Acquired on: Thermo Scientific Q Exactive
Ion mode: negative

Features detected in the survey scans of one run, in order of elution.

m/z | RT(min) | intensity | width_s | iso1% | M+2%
805.334 | 6.58 | 6.1e4 | 3 | - | -
390.322 | 6.58 | 6.6e4 | 5 | - | -
87.999 | 6.58 | 6.1e4 | 2 | - | -
694.334 | 6.59 | 9.8e4 | 11 | - | -
890.509 | 6.59 | 8.1e4 | 3 | - | -
976.684 | 6.59 | 8.5e4 | 2 | - | -
412.649 | 6.59 | 6.1e4 | 3 | - | -
918.009 | 6.60 | 1.3e5 | 3 | - | -
945.343 | 6.60 | 9.5e4 | 7 | - | -
919.507 | 6.60 | 9.2e4 | 11 | - | -
520.985 | 6.60 | 7.7e4 | 2 | - | -
533.658 | 6.60 | 1.0e5 | 8 | - | -
890.008 | 6.60 | 9.1e4 | 3 | - | -
981.676 | 6.61 | 9.8e4 | 3 | - | -
942.514 | 6.61 | 7.7e4 | 7 | - | -
410.484 | 6.61 | 5.7e4 | 5 | - | -
892.007 | 6.61 | 1.1e5 | 3 | - | -
839.667 | 6.61 | 1.0e5 | 11 | - | -
984.005 | 6.61 | 8.6e4 | 2 | - | -
930.262 | 6.61 | 8.1e4 | 4 | 110 | -
331.961 | 6.61 | 6.4e4 | 6 | - | -
195.888 | 6.61 | 6.3e4 | 7 | - | -
488.992 | 6.61 | 5.9e4 | 3 | - | -
962.344 | 6.61 | 5.8e4 | 2 | - | -
925.678 | 6.62 | 9.9e4 | 7 | - | -
980.343 | 6.62 | 8.4e4 | 3 | - | -
904.758 | 6.62 | 8.0e4 | 7 | - | -
382.985 | 6.62 | 7.2e4 | 6 | - | -
942.677 | 6.62 | 8.1e4 | 3 | - | -
748.335 | 6.62 | 8.0e4 | 4 | - | -
928.338 | 6.62 | 7.8e4 | 3 | - | -
803.666 | 6.63 | 6.1e4 | 5 | - | -
442.659 | 6.64 | 8.5e4 | 15 | - | -
549.997 | 6.64 | 1.6e5 | 5 | - | -
608.325 | 6.64 | 9.0e4 | 9 | - | -
839.503 | 6.65 | 1.0e5 | 5 | - | -
358.480 | 6.65 | 7.8e4 | 7 | - | -
381.986 | 6.65 | 7.8e4 | 2 | - | -
822.334 | 6.65 | 6.8e4 | 3 | - | -
802.338 | 6.65 | 6.2e4 | 6 | - | -
932.757 | 6.65 | 6.0e4 | 4 | - | -
626.992 | 6.66 | 8.5e4 | 15 | - | -
573.988 | 6.66 | 7.7e4 | 3 | - | -
925.012 | 6.66 | 7.7e4 | 9 | - | -
677.997 | 6.66 | 7.4e4 | 13 | - | -
427.986 | 6.66 | 6.7e4 | 3 | - | -
151.040 | 6.66 | 6.0e4 | 15 | - | -
549.331 | 6.66 | 5.8e4 | 3 | - | -
758.501 | 6.67 | 9.1e4 | 9 | - | -
122.025 | 6.67 | 6.8e4 | 13 | - | -
903.761 | 6.67 | 1.0e5 | 4 | - | -
931.259 | 6.67 | 9.8e4 | 10 | - | -
728.670 | 6.67 | 9.8e4 | 8 | - | -
656.669 | 6.67 | 9.3e4 | 11 | - | -
500.655 | 6.67 | 7.9e4 | 3 | - | -
620.002 | 6.67 | 6.9e4 | 5 | - | -
876.002 | 6.67 | 6.4e4 | 4 | - | -
890.009 | 6.68 | 9.2e4 | 8 | - | -
691.338 | 6.68 | 6.9e4 | 5 | - | -
728.005 | 6.68 | 1.1e5 | 8 | - | -
520.985 | 6.68 | 7.1e4 | 7 | - | -
497.325 | 6.68 | 6.6e4 | 6 | - | -
785.334 | 6.69 | 9.8e4 | 20 | - | -
984.007 | 6.69 | 8.2e4 | 4 | - | -
784.668 | 6.69 | 7.4e4 | 9 | - | -
930.761 | 6.70 | 7.7e4 | 4 | - | -
146.032 | 6.70 | 7.1e4 | 42 | - | -
769.332 | 6.70 | 6.2e4 | 6 | - | -
85.029 | 6.70 | 6.2e4 | 11 | - | -
917.010 | 6.70 | 8.6e4 | 4 | - | -
705.498 | 6.70 | 7.1e4 | 3 | - | -
891.508 | 6.70 | 6.9e4 | 4 | - | -
693.668 | 6.71 | 9.2e4 | 10 | - | -
430.982 | 6.71 | 7.0e4 | 2 | - | -
929.007 | 6.71 | 6.5e4 | 4 | - | -
382.984 | 6.71 | 6.2e4 | 8 | - | -
704.499 | 6.72 | 9.5e4 | 4 | - | -
733.995 | 6.72 | 8.6e4 | 7 | - | -
521.983 | 6.72 | 8.5e4 | 48 | - | -
445.654 | 6.72 | 8.4e4 | 9 | - | -
749.664 | 6.72 | 7.9e4 | 4 | - | -
535.655 | 6.72 | 7.3e4 | 4 | - | -
702.501 | 6.72 | 7.3e4 | 6 | - | -
130.996 | 6.72 | 7.0e4 | 26 | - | -
691.338 | 6.72 | 8.7e4 | 11 | - | -
927.675 | 6.72 | 7.7e4 | 9 | - | -
903.759 | 6.72 | 7.6e4 | 4 | - | -
980.345 | 6.72 | 6.7e4 | 4 | - | -
410.485 | 6.72 | 6.2e4 | 4 | - | -
488.991 | 6.72 | 6.1e4 | 5 | - | -
483.985 | 6.73 | 1.1e5 | 7 | - | -
150.002 | 6.73 | 7.4e4 | 37 | - | -
747.004 | 6.73 | 7.7e4 | 5 | - | -
122.025 | 6.73 | 7.0e4 | 3 | - | -
555.987 | 6.73 | 6.2e4 | 2 | - | -
291.210 | 6.73 | 5.8e4 | 3 | - | -
925.677 | 6.74 | 7.3e4 | 3 | - | -
763.342 | 6.75 | 6.2e4 | 3 | - | -
730.501 | 6.76 | 7.3e4 | 3 | - | -
840.498 | 6.76 | 6.5e4 | 2 | - | -
